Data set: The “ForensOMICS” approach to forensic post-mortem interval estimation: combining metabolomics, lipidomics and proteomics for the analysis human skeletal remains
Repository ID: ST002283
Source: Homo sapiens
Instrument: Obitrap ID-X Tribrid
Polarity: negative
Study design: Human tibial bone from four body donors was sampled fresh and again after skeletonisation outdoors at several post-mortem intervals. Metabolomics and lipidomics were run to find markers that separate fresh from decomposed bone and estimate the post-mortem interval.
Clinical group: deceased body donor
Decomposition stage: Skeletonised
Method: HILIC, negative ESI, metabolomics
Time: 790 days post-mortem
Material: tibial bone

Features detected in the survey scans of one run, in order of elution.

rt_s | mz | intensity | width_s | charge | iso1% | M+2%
627 | 713.412 | 3.3e4 | 11 | - | - | -
627 | 696.858 | 2.6e4 | 6 | - | - | -
627 | 601.375 | 2.5e4 | 8 | - | - | -
627 | 958.644 | 2.4e4 | 5 | - | - | -
627 | 860.698 | 1.1e5 | 5 | 1 | 65 | -
627 | 707.610 | 9.5e4 | 5 | 1 | 62 | -
627 | 972.659 | 6.2e4 | 36 | - | - | -
627 | 690.480 | 6.0e4 | 5 | - | - | -
627 | 798.507 | 4.5e4 | 53 | - | - | -
627 | 643.374 | 3.0e4 | 19 | - | - | -
628 | 823.540 | 7.6e4 | 33 | - | - | -
628 | 746.600 | 5.2e4 | 4 | - | - | -
628 | 846.641 | 4.0e4 | 6 | - | - | -
628 | 767.575 | 3.9e4 | 12 | - | - | -
628 | 527.288 | 3.0e4 | 19 | - | - | -
628 | 1078.837 | 2.8e4 | 16 | - | - | -
628 | 689.392 | 3.0e4 | 19 | - | - | -
630 | 797.505 | 7.3e4 | 44 | - | - | -
630 | 831.651 | 3.4e4 | 14 | - | - | -
630 | 628.871 | 2.7e4 | 21 | - | - | -
630 | 799.503 | 2.7e4 | 13 | - | - | -
630 | 869.756 | 2.9e4 | 11 | 1 | 72 | -
632 | 488.322 | 2.4e4 | 8 | - | - | -
635 | 626.791 | 2.7e4 | 20 | - | - | -
636 | 686.833 | 3.0e4 | 3 | - | - | -
636 | 830.535 | 2.5e4 | 34 | - | - | -
636 | 776.635 | 8.5e4 | 5 | 1 | 45 | -
636 | 879.553 | 3.8e4 | 22 | - | - | -
636 | 1034.675 | 3.2e4 | 4 | - | - | -
636 | 709.361 | 2.8e4 | 18 | - | - | -
636 | 477.341 | 2.6e4 | 32 | - | - | -
636 | 958.645 | 2.4e4 | 8 | - | - | -
636 | 692.778 | 2.4e4 | 8 | - | - | -
637 | 726.642 | 8.4e4 | 5 | 1 | 33 | -
637 | 831.741 | 5.2e4 | 5 | 1 | 75 | -
637 | 782.571 | 3.5e4 | 14 | 1 | 51 | -
637 | 742.569 | 2.4e4 | 10 | - | - | -
637 | 762.454 | 4.2e4 | 6 | - | - | -
637 | 803.588 | 3.5e4 | 57 | - | - | -
637 | 877.744 | 2.8e4 | 3 | - | - | -
638 | 732.567 | 2.4e4 | 3 | - | - | -
638 | 764.637 | 9.3e4 | 5 | 1 | 39 | -
638 | 735.661 | 3.4e4 | 3 | - | - | -
638 | 730.570 | 2.7e4 | 4 | - | - | -
638 | 747.428 | 2.5e4 | 19 | - | - | -
639 | 810.625 | 7.4e4 | 5 | 1 | 60 | 28
639 | 757.665 | 3.5e4 | 8 | 1 | 77 | -
639 | 882.715 | 2.6e4 | 3 | - | - | -
640 | 760.656 | 6.4e4 | 5 | 1 | 68 | 43
640 | 884.600 | 2.7e4 | 29 | - | - | -
640 | 694.779 | 2.4e4 | 14 | - | - | -
640 | 770.685 | 7.3e4 | 6 | 1 | 61 | -
640 | 406.305 | 2.6e4 | 28 | - | - | -
640 | 760.765 | 2.4e4 | 10 | - | - | -
641 | 844.796 | 2.5e4 | 22 | - | - | -
641 | 666.839 | 2.4e4 | 11 | - | - | -
641 | 738.658 | 3.6e4 | 4 | - | - | -
641 | 772.795 | 2.9e4 | 18 | - | - | -
641 | 849.630 | 2.7e4 | 4 | - | - | -
642 | 845.701 | 3.1e4 | 8 | - | - | -
642 | 846.705 | 2.8e4 | 3 | - | - | -
643 | 702.624 | 3.4e4 | 6 | - | - | -
643 | 717.565 | 3.0e4 | 32 | - | - | -
643 | 711.659 | 2.7e4 | 4 | - | - | -
643 | 463.894 | 2.6e4 | 37 | - | - | -
644 | 914.603 | 4.9e4 | 60 | - | - | -
644 | 673.391 | 3.8e4 | 12 | - | - | -
644 | 904.571 | 2.9e4 | 4 | - | - | -
644 | 908.640 | 2.9e4 | 18 | - | - | -
644 | 434.859 | 2.4e4 | 6 | - | - | -
644 | 489.284 | 2.4e4 | 26 | - | - | -
644 | 454.847 | 2.7e4 | 20 | - | - | -
644 | 839.612 | 2.6e4 | 10 | - | - | -
645 | 759.613 | 4.4e4 | 7 | - | - | -
646 | 395.907 | 3.1e4 | 9 | - | - | -
646 | 867.588 | 3.6e4 | 75 | - | - | -
646 | 545.313 | 3.0e4 | 43 | - | - | -
647 | 912.602 | 1.1e5 | 89 | - | - | -
647 | 844.700 | 3.4e4 | 5 | - | - | -
647 | 722.406 | 2.4e4 | 27 | - | - | -
647 | 747.596 | 2.4e4 | 5 | - | - | -
648 | 757.544 | 3.8e4 | 42 | - | - | -
648 | 902.574 | 3.9e4 | 43 | - | - | -
650 | 919.597 | 8.5e4 | 51 | - | - | -
650 | 1105.667 | 2.5e4 | 6 | - | - | -
650 | 975.714 | 1.0e5 | 6 | 1 | 59 | -
650 | 1043.701 | 7.0e4 | 6 | - | - | -
650 | 903.714 | 6.5e4 | 6 | 1 | 73 | 51
650 | 1035.675 | 3.6e4 | 6 | 1 | 55 | -
650 | 1033.680 | 3.0e4 | 15 | - | - | -
650 | 758.545 | 2.5e4 | 6 | - | - | -
650 | 1118.708 | 2.4e4 | 5 | - | - | -
651 | 1044.701 | 7.5e4 | 9 | 1 | 68 | -
651 | 1049.717 | 5.9e4 | 6 | 1 | 75 | -
651 | 971.699 | 4.6e4 | 5 | 1 | 73 | -
651 | 1178.029 | 4.5e4 | 6 | 1 | 66 | -
651 | 1179.676 | 3.1e4 | 6 | 1 | 68 | -
651 | 446.261 | 3.0e4 | 31 | - | - | -
651 | 1039.688 | 3.0e4 | 5 | - | - | -
651 | 800.592 | 2.4e4 | 6 | - | - | -
651 | 946.613 | 3.1e4 | 6 | - | - | -
652 | 866.589 | 9.2e4 | 113 | - | - | -
652 | 887.728 | 6.3e4 | 5 | 1 | 66 | -
652 | 1111.686 | 4.1e4 | 6 | 1 | 87 | -
652 | 1117.705 | 3.4e4 | 6 | - | - | -
652 | 955.714 | 3.0e4 | 5 | 1 | 66 | -
653 | 755.693 | 2.6e4 | 4 | - | - | -
654 | 1051.796 | 2.8e4 | 11 | - | - | -
654 | 784.700 | 1.0e5 | 5 | 1 | 44 | -
654 | 775.675 | 3.5e4 | 6 | - | - | -
654 | 700.636 | 2.8e4 | 6 | - | - | -
654 | 744.661 | 2.7e4 | 5 | - | - | -
655 | 776.671 | 3.7e4 | 5 | - | - | -
655 | 680.654 | 5.9e4 | 5 | 1 | 52 | -
655 | 754.690 | 4.3e4 | 5 | - | - | -
655 | 670.625 | 2.7e4 | 5 | - | - | -
656 | 774.672 | 6.6e4 | 6 | - | - | -
656 | 626.790 | 2.4e4 | 3 | - | - | -
657 | 871.772 | 1.0e5 | 7 | 1 | 62 | 27
657 | 917.778 | 6.0e4 | 6 | 1 | 53 | -
657 | 774.804 | 3.9e4 | 79 | - | - | -
657 | 1146.021 | 3.7e4 | 5 | 1 | 74 | -
658 | 974.662 | 2.5e4 | 8 | - | - | -
658 | 991.637 | 4.1e4 | 28 | 1 | 82 | -
658 | 835.652 | 2.8e4 | 31 | - | - | -
659 | 865.586 | 1.2e5 | 112 | - | - | -
659 | 790.651 | 5.2e4 | 5 | 1 | 55 | -
659 | 883.598 | 4.0e4 | 53 | - | - | -
659 | 908.641 | 2.6e4 | 18 | - | - | -
659 | 696.788 | 2.6e4 | 28 | - | - | -
659 | 971.640 | 2.5e4 | 7 | - | - | -
659 | 868.590 | 2.6e4 | 42 | - | - | -
659 | 631.345 | 2.6e4 | 27 | - | - | -
659 | 1003.652 | 2.5e4 | 3 | - | - | -
659 | 747.428 | 2.5e4 | 5 | - | - | -
660 | 842.541 | 2.6e4 | 7 | - | - | -
660 | 875.610 | 8.2e4 | 76 | - | - | -
660 | 778.592 | 2.7e4 | 9 | - | - | -
660 | 717.565 | 2.6e4 | 14 | - | - | -
660 | 643.374 | 2.6e4 | 16 | - | - | -
661 | 849.628 | 2.7e4 | 6 | - | - | -
661 | 933.572 | 2.5e4 | 10 | - | - | -
661 | 834.765 | 2.4e4 | 18 | - | - | -
662 | 946.613 | 3.2e4 | 22 | - | - | -
662 | 520.834 | 2.3e4 | 13 | - | - | -
662 | 395.263 | 3.0e4 | 12 | - | - | -
664 | 588.820 | 2.7e4 | 9 | - | - | -
666 | 856.560 | 3.9e4 | 27 | - | - | -
667 | 656.809 | 2.9e4 | 8 | - | - | -
667 | 863.578 | 2.3e4 | 10 | - | - | -
668 | 724.680 | 8.1e4 | 5 | 1 | 45 | -
668 | 1034.676 | 3.9e4 | 28 | - | - | -
668 | 558.804 | 2.5e4 | 17 | 2 | 80 | -
668 | 758.677 | 4.4e4 | 6 | 1 | 41 | -
669 | 792.607 | 7.9e4 | 15 | - | - | -
669 | 714.651 | 6.2e4 | 5 | 1 | 49 | -
669 | 768.705 | 5.8e4 | 6 | 1 | 54 | -
670 | 993.635 | 3.1e4 | 50 | - | - | -
670 | 844.798 | 3.1e4 | 35 | - | - | -
670 | 628.799 | 2.6e4 | 38 | - | - | -
670 | 1070.728 | 2.6e4 | 6 | - | - | -
670 | 829.585 | 2.5e4 | 24 | - | - | -
670 | 487.305 | 2.4e4 | 24 | - | - | -
670 | 1191.922 | 3.2e4 | 32 | - | - | -
670 | 899.628 | 3.0e4 | 17 | - | - | -
670 | 1033.683 | 2.5e4 | 3 | - | - | -
670 | 850.636 | 2.4e4 | 28 | - | - | -
671 | 777.589 | 3.2e4 | 16 | - | - | -
671 | 717.563 | 2.4e4 | 6 | - | - | -
673 | 484.328 | 4.2e4 | 74 | - | - | -
673 | 825.622 | 2.7e4 | 111 | - | - | -
673 | 736.680 | 2.4e4 | 9 | - | - | -
673 | 377.299 | 3.2e4 | 49 | - | - | -
674 | 560.884 | 3.2e4 | 23 | - | - | -
674 | 618.845 | 2.4e4 | 58 | - | - | -
675 | 818.677 | 9.8e4 | 5 | 1 | 59 | 39
676 | 944.621 | 6.7e4 | 76 | - | - | -
677 | 783.574 | 2.7e4 | 39 | - | - | -
677 | 941.776 | 2.6e4 | 9 | 1 | 71 | -
678 | 873.788 | 1.0e5 | 6 | 1 | 65 | 27
678 | 820.733 | 2.7e4 | 5 | - | - | -
678 | 854.720 | 7.5e4 | 6 | 1 | 62 | -
678 | 919.793 | 7.1e4 | 5 | - | - | -
678 | 844.692 | 4.7e4 | 6 | 1 | 77 | 63
678 | 876.611 | 2.9e4 | 55 | - | - | -
678 | 832.653 | 2.8e4 | 27 | - | - | -
678 | 645.852 | 2.7e4 | 19 | - | - | -
678 | 648.851 | 2.6e4 | 21 | - | - | -
678 | 518.300 | 2.6e4 | 51 | - | - | -
680 | 956.647 | 8.3e4 | 80 | - | - | -
680 | 844.631 | 6.5e4 | 78 | - | - | -
680 | 855.557 | 5.7e4 | 59 | - | - | -
680 | 847.771 | 3.5e4 | 5 | - | - | -
680 | 760.615 | 3.1e4 | 16 | - | - | -
680 | 920.796 | 2.9e4 | 6 | - | - | -
680 | 1002.651 | 2.6e4 | 8 | - | - | -
681 | 502.848 | 2.5e4 | 6 | - | - | -
682 | 550.857 | 2.3e4 | 11 | - | - | -
683 | 801.658 | 4.5e4 | 6 | 1 | 55 | -
684 | 643.374 | 2.4e4 | 49 | - | - | -
